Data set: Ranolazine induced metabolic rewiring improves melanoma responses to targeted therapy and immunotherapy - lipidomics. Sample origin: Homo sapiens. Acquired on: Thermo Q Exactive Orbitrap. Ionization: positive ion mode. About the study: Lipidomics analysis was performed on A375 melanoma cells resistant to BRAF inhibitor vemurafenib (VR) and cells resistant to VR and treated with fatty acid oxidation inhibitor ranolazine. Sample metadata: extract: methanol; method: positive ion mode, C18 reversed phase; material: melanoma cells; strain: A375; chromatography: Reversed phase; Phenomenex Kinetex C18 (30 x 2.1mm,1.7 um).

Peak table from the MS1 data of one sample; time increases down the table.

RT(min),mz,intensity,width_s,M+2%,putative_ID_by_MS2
2.20,746.596,4.1e5,10,-,
2.28,491.337,4.9e5,11,-,
2.30,391.284,5.7e7,5,4,
2.30,149.023,1.5e7,4,-,
2.30,413.266,1.0e7,5,4,
2.30,449.338,8.8e6,5,5,
2.30,279.159,6.5e6,5,-,
2.30,209.081,4.8e6,5,-,
2.30,191.070,4.0e6,5,-,C11H11O3+
2.30,478.390,3.4e6,5,-,
2.30,167.034,2.6e6,5,-,
2.30,429.240,1.8e6,5,8,
2.30,803.543,1.3e6,4,-,
2.30,436.342,7.4e5,5,-,
2.30,771.574,6.9e5,5,-,
2.30,464.374,6.6e5,5,-,
2.30,261.149,5.1e5,4,-,
2.30,1356.802,5.0e5,4,35,
2.32,371.316,4.4e6,6,-,
2.32,1153.721,9.0e5,5,24,
2.32,259.191,4.0e5,5,-,
2.32,388.342,3.7e5,4,-,C22H46NO4+
2.37,655.432,5.7e7,5,10,
2.37,614.406,1.8e7,5,10,
2.37,684.484,2.3e6,5,-,
2.37,597.379,2.0e6,5,-,
2.37,619.361,9.1e5,5,11,
2.37,635.335,4.5e5,6,-,
2.39,1033.767,1.1e6,6,22,
2.39,734.497,9.6e5,5,-,PS 32:1; C38H72NO10P [M+H]+
2.39,992.740,9.6e5,5,-,
2.39,714.495,4.3e5,5,-,
2.41,338.342,4.7e6,6,-,
2.41,409.329,1.8e6,5,-,
2.41,852.560,5.6e5,5,-,PI 34:2; C43H79O13P [M+NH4]+
2.43,575.504,1.1e6,6,-,
2.43,599.504,9.7e5,5,-,
2.43,760.513,8.3e5,6,-,PS 34:2; C40H74NO10P [M+H]+
2.43,876.560,7.5e5,5,-,
2.45,625.520,2.6e6,6,-,C41H70O5 [M+H-H2O]+
2.45,902.576,2.5e6,6,-,PI 38:5; C47H81O13P [M+NH4]+
2.45,885.549,9.2e5,6,-,
2.45,907.531,4.1e5,4,-,
2.47,601.520,6.0e5,6,-,
2.47,549.488,6.0e5,10,-,
2.47,810.528,4.2e5,6,-,
2.47,786.528,4.1e5,6,-,PS 36:3; C42H76NO10P [M+H]+
2.47,1181.753,3.9e5,4,-,
2.47,878.575,3.7e5,8,-,
2.49,339.290,6.8e5,10,-,
2.49,664.492,4.9e5,6,-,C35H71NO8P+
2.52,762.528,7.6e6,5,11,
2.52,577.520,4.5e6,6,9,
2.52,675.544,3.5e6,5,-,SM 32:1;O2; C37H75N2O6P [M+H]+
2.52,854.576,1.5e6,5,-,
2.54,678.507,1.1e7,5,10,C36H72NO8P [M+H]+
2.54,603.535,3.6e6,10,-,
2.54,880.591,2.0e6,6,-,PI 36:2; C45H83O13P [M+NH4]+
2.54,863.565,1.1e6,6,-,
2.54,766.561,1.0e6,5,-,PG 34:1; C40H77O10P [M+NH4]+
2.54,651.535,6.1e5,6,-,
2.54,928.591,6.0e5,5,-,
2.56,683.463,4.1e7,5,11,
2.56,642.437,1.2e7,5,9,C38H60NO7+
2.56,627.535,6.4e6,6,-,
2.56,701.559,5.7e6,5,-,SM 34:2;O2; C39H77N2O6P [M+H]+
2.56,904.591,5.7e6,6,-,
2.56,836.544,3.8e6,5,-,
2.56,788.544,3.4e6,8,-,
2.56,887.564,2.7e6,5,-,
2.56,712.515,2.0e6,5,-,
2.56,625.410,1.1e6,5,-,
2.56,742.525,9.2e5,5,-,
2.56,812.543,9.1e5,11,-,
2.56,909.547,3.9e5,5,-,
2.56,670.469,3.8e5,6,-,
2.58,704.523,1.4e7,9,-,
2.58,838.558,4.1e6,8,-,
2.58,762.575,8.5e5,5,-,
2.58,653.551,8.3e5,8,-,
2.58,930.606,6.4e5,8,-,
2.58,591.535,4.7e5,9,-,
2.58,666.507,4.4e5,10,-,
2.60,689.559,4.0e6,6,-,
2.60,776.544,1.4e6,5,69,PS 35:1; C41H78NO10P [M+H]+
2.60,551.504,4.8e5,8,-,
2.62,730.538,1.8e7,6,-,C40H77NO8P+
2.62,692.523,5.2e6,5,9,PC 29:0; C37H74NO8P [M+H]+
2.62,804.553,2.8e6,5,-,
2.62,629.551,2.6e6,6,-,
2.62,906.603,1.9e6,9,27,
2.62,664.528,1.7e6,5,-,PC O-28:0; C36H74NO7P [M+H]+
2.62,814.559,1.3e6,6,-,
2.62,801.552,9.7e5,5,21,
2.62,889.577,8.8e5,9,-,
2.62,429.373,7.4e5,5,-,C29H49O2+
2.62,579.535,5.1e5,4,-,
2.64,790.559,2.2e7,6,14,
2.64,718.538,1.3e7,5,11,
2.64,756.553,1.1e7,5,-,
